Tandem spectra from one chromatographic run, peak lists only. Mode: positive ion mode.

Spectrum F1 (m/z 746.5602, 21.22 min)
<pre>
605.5426 386
604.5435 45
185.0769 108
184.0735 999
</pre>

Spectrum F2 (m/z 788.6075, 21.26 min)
<pre>
745.5980 42
506.2859 82
186.0288 40
185.0001 215
183.9828 999
</pre>

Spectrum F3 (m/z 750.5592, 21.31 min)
<pre>
186.0784 93
185.0774 245
184.0737 999
</pre>

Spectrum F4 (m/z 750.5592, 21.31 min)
<pre>
732.6260 52
707.6191 177
706.5374 112
663.5037 88
626.5118 177
625.5284 46
609.5920 40
392.2836 101
387.3707 51
364.2725 62
186.1349 54
185.0295 242
184.0540 999
</pre>

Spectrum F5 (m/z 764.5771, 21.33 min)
<pre>
746.6340 166
404.3678 123
387.3453 509
378.3302 999
</pre>

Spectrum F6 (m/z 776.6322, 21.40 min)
<pre>
392.3033 197
385.3557 61
186.1330 74
185.0354 240
184.0377 999
</pre>

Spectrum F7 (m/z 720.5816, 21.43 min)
<pre>
186.0782 106
185.0773 267
184.0738 999
</pre>

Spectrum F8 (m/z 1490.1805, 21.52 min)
<pre>
1431.2306 48
929.6332 57
928.7834 82
927.8080 46
770.6357 69
760.6569 85
759.6107 147
758.8574 87
746.5903 592
745.6030 999
744.5884 715
720.5919 73
</pre>

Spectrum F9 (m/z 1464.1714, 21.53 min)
<pre>
1405.1913 51
927.6028 66
758.6409 116
744.6081 671
734.6503 105
720.5999 999
</pre>

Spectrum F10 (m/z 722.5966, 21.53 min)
<pre>
186.0781 104
185.0773 255
184.0738 999
</pre>

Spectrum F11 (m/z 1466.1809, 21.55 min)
<pre>
1407.1758 68
929.7343 63
928.6658 84
904.6300 53
903.7417 66
760.6692 121
759.6295 102
758.6390 66
746.6501 619
745.6274 591
744.5797 370
736.6765 62
735.7172 92
734.6465 100
722.6268 461
721.6393 999
720.6148 923
</pre>

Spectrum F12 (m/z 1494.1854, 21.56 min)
<pre>
1435.2279 46
957.7592 86
788.6571 137
774.6693 717
734.6592 125
720.6536 999
</pre>

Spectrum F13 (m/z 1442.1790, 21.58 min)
<pre>
1383.2451 49
905.7281 43
904.7753 69
904.0641 56
736.7686 56
735.7130 151
734.8511 90
722.6903 512
721.6957 999
720.6602 615
</pre>

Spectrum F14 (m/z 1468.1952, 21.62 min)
<pre>
1409.2063 110
931.7516 55
930.7335 87
905.8092 55
904.7930 78
903.6593 49
762.7732 59
761.6614 156
760.6162 92
748.6563 508
747.6746 999
746.5774 524
736.7301 80
735.7264 124
734.6943 130
722.6397 471
721.6848 922
720.6877 635
</pre>

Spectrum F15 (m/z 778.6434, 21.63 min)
<pre>
760.5724 419
637.5649 82
394.2898 549
393.3089 999
392.3036 753
390.2884 539
389.2682 202
387.2756 294
386.2829 410
385.2758 243
</pre>

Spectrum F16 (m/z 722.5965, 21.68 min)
<pre>
186.0508 148
185.0551 310
184.0318 999
</pre>

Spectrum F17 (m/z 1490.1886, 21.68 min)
<pre>
1431.1528 88
953.8840 48
927.6418 116
784.7196 96
770.6288 680
769.7160 121
768.5758 92
760.6782 170
758.6642 144
747.3295 58
746.6619 999
746.0208 115
744.6389 745
743.6509 165
742.5525 63
734.7312 120
720.5889 788
</pre>

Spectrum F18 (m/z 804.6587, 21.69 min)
<pre>
663.5319 285
641.5460 88
605.5542 104
464.3505 92
420.3225 58
387.2801 107
386.2771 268
385.2731 75
374.3080 62
327.3773 58
324.0350 85
252.2372 59
186.0781 357
185.0770 254
184.0733 999
164.0089 235
146.9826 95
95.0858 94
</pre>

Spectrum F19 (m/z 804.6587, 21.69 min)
<pre>
786.5541 254
769.6856 46
761.6531 133
761.0453 49
746.6665 295
745.8063 65
663.7042 229
619.6229 74
605.6031 999
604.9174 53
420.3949 66
419.3529 221
418.3293 88
386.3699 46
385.3719 48
184.1252 56
</pre>

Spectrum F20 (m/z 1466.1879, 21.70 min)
<pre>
1407.1675 72
929.5977 67
903.7286 68
760.7224 123
746.5912 999
734.6662 157
720.5897 891
</pre>

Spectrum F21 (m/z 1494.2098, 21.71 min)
<pre>
1435.2810 48
930.7261 84
762.6952 71
761.7328 137
760.6780 101
748.6714 435
747.6933 999
746.6493 701
</pre>

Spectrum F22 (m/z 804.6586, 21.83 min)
<pre>
786.6874 150
746.5481 61
663.7003 97
605.5651 87
415.3298 574
390.9313 40
390.2982 999
</pre>

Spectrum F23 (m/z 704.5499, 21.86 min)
<pre>
540.0768 41
506.4691 85
449.4330 41
366.2673 93
365.2643 105
364.2618 110
341.2962 699
340.2927 999
339.2895 688
320.8513 44
315.2783 105
314.2733 98
313.2732 99
268.2924 70
267.2863 151
266.2843 114
184.0728 183
135.1174 62
</pre>

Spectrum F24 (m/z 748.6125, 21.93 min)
<pre>
186.0780 104
185.0772 254
184.0737 999
</pre>

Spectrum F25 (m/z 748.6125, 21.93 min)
<pre>
186.1443 109
185.0574 310
184.0614 999
</pre>

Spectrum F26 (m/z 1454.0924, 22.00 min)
<pre>
1454.0770 999
1437.1052 65
1435.7954 126
1418.0494 31
1414.2721 130
1394.0148 29
1392.3878 99
1377.6647 128
909.7140 37
903.7704 200
891.4319 60
752.7549 44
734.7576 589
733.3508 64
720.5958 454
719.6230 149
</pre>

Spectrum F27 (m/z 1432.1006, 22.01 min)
<pre>
1326.7426 347
1314.0598 448
1270.0310 999
1175.7119 214
1069.5364 487
966.9272 312
873.4377 295
828.6207 596
715.8595 192
703.7967 84
</pre>

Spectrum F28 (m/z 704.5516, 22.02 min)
<pre>
686.5880 120
563.5282 999
394.3022 45
393.3030 92
392.3642 57
366.2353 145
365.2869 282
364.2599 190
341.2963 61
340.2968 83
339.3058 59
</pre>

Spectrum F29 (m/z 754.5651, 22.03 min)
<pre>
736.5900 279
695.5175 50
613.5599 84
394.3126 478
393.3130 999
392.2916 602
363.2869 166
362.2708 243
361.2603 170
</pre>

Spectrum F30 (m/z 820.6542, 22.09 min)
<pre>
761.5474 159
679.5767 47
637.5618 52
615.5700 63
184.0736 999
146.9824 145
124.9996 47
104.1073 83
</pre>

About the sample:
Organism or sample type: Homo sapiens
MS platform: LTQ Orbitrap Velos
Strain: HEK293T
Treatment: viral protein NSP5 C145A mutant plasmid
Time: 48 h
Material: cells
Project: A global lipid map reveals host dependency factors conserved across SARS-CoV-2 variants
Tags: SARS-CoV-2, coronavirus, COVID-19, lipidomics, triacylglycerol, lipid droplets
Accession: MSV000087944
